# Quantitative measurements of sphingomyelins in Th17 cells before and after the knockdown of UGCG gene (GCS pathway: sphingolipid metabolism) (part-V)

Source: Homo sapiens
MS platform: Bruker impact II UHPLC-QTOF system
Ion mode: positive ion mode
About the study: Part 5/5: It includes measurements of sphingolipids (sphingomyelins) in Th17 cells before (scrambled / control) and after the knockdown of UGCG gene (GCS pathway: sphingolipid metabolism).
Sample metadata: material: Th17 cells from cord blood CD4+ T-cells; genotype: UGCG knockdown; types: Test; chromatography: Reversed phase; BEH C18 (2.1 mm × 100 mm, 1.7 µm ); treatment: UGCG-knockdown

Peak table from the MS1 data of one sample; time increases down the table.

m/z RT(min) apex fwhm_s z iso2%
258.277 7.55 8.5e2 30 - -
647.554 7.56 5.3e3 6 1 -
751.652 7.56 1.3e3 7 - -
288.217 7.56 1.3e3 53 - -
809.554 7.56 1.3e3 7 - -
784.540 7.56 1.1e3 8 - -
777.576 7.56 1.1e3 36 - -
924.735 7.56 1.1e3 8 1 -
352.244 7.56 9.4e2 52 - -
593.439 7.57 1.3e3 39 2 -
748.541 7.57 9.3e2 52 - -
725.637 7.57 9.2e2 3 - -
726.653 7.57 7.5e2 2 - -
898.720 7.58 3.8e3 6 1 22
737.564 7.58 1.3e3 3 - -
752.668 7.58 9.7e2 7 - -
770.532 7.58 9.0e2 3 - -
575.497 7.58 8.8e2 7 - -
836.600 7.58 8.6e2 16 - -
794.630 7.58 7.7e2 6 - -
753.542 7.59 2.3e3 5 1 -
732.607 7.59 1.9e3 17 1 -
701.523 7.59 1.4e3 11 - -
702.657 7.59 8.4e2 3 - -
786.631 7.61 8.9e2 4 - -
565.553 7.61 3.0e3 4 1 -
605.545 7.61 2.1e3 5 1 -
804.681 7.61 1.2e3 6 1 -
859.672 7.61 8.9e2 19 - -
609.379 7.61 7.9e2 12 - -
565.400 7.61 7.5e2 7 - -
872.705 7.62 4.0e3 6 1 22
621.519 7.62 2.0e3 4 1 -
676.656 7.62 1.1e3 3 - -
861.652 7.62 8.6e2 5 - -
341.305 7.62 8.2e2 5 - -
624.625 7.62 7.9e2 4 - -
583.562 7.62 7.8e2 2 - -
817.628 7.63 1.7e3 5 1 -
702.532 7.63 1.4e3 101 - -
642.599 7.63 1.1e3 4 1 -
668.651 7.63 1.1e3 4 1 -
479.479 7.64 1.5e3 5 1 -
474.321 7.64 8.9e2 21 - -
689.524 7.64 8.8e2 5 - -
541.401 7.64 7.3e2 3 - -
371.314 7.64 7.3e2 17 - -
920.305 7.65 3.1e3 4 1 66
275.256 7.65 1.0e3 24 - -
819.658 7.65 8.1e2 3 - -
453.464 7.66 1.1e3 2 - -
1082.368 7.66 8.0e2 3 - -
383.328 7.66 5.6e3 6 1 11
846.691 7.66 2.2e3 6 1 -
771.585 7.66 1.9e3 7 1 -
290.055 7.66 1.6e3 187 - -
750.657 7.66 1.1e3 7 - -
677.471 7.66 7.8e2 13 - -
729.595 7.67 1.3e3 6 1 -
849.617 7.67 1.1e3 12 1 -
619.522 7.67 9.0e2 10 - -
605.486 7.67 8.2e2 2 - -
661.548 7.67 7.7e2 13 - -
828.687 7.67 7.6e2 9 - -
699.592 7.68 5.4e3 4 1 19
721.573 7.68 4.6e3 4 1 23
745.570 7.68 3.9e3 6 1 -
724.641 7.68 2.3e3 6 1 -
829.710 7.68 1.9e3 9 1 -
677.519 7.68 1.6e3 10 1 -
759.535 7.68 1.4e3 11 - -
214.893 7.68 9.2e2 41 - -
371.257 7.69 1.4e3 86 - -
467.209 7.69 1.2e3 46 - -
678.472 7.70 2.6e3 586 - -
469.390 7.70 8.8e2 65 - -
681.491 7.70 8.5e2 32 - -
797.600 7.70 8.0e2 8 - -
355.260 7.70 7.6e2 13 - -
719.555 7.71 2.4e3 7 1 -
698.630 7.71 2.0e3 6 1 -
658.640 7.71 1.9e3 4 1 -
453.194 7.71 1.0e3 85 - -
676.656 7.71 8.7e2 3 - -
804.536 7.71 7.9e2 6 - -
569.496 7.71 7.8e2 76 - -
557.442 7.72 8.2e2 26 - -
382.039 7.72 7.5e2 4 - -
289.254 7.72 7.9e2 15 - -
692.489 7.72 7.9e2 17 - -
649.512 7.72 7.6e2 18 - -
308.050 7.72 7.5e2 15 - -
714.528 7.73 2.8e3 88 - -
228.054 7.73 8.3e2 20 - -
279.230 7.73 8.2e2 4 - -
1054.286 7.74 3.9e3 4 1 76
1101.178 7.74 9.5e2 2 - -
493.495 7.74 8.6e2 8 - -
659.479 7.75 9.6e2 61 - -
311.887 7.75 9.2e2 39 - -
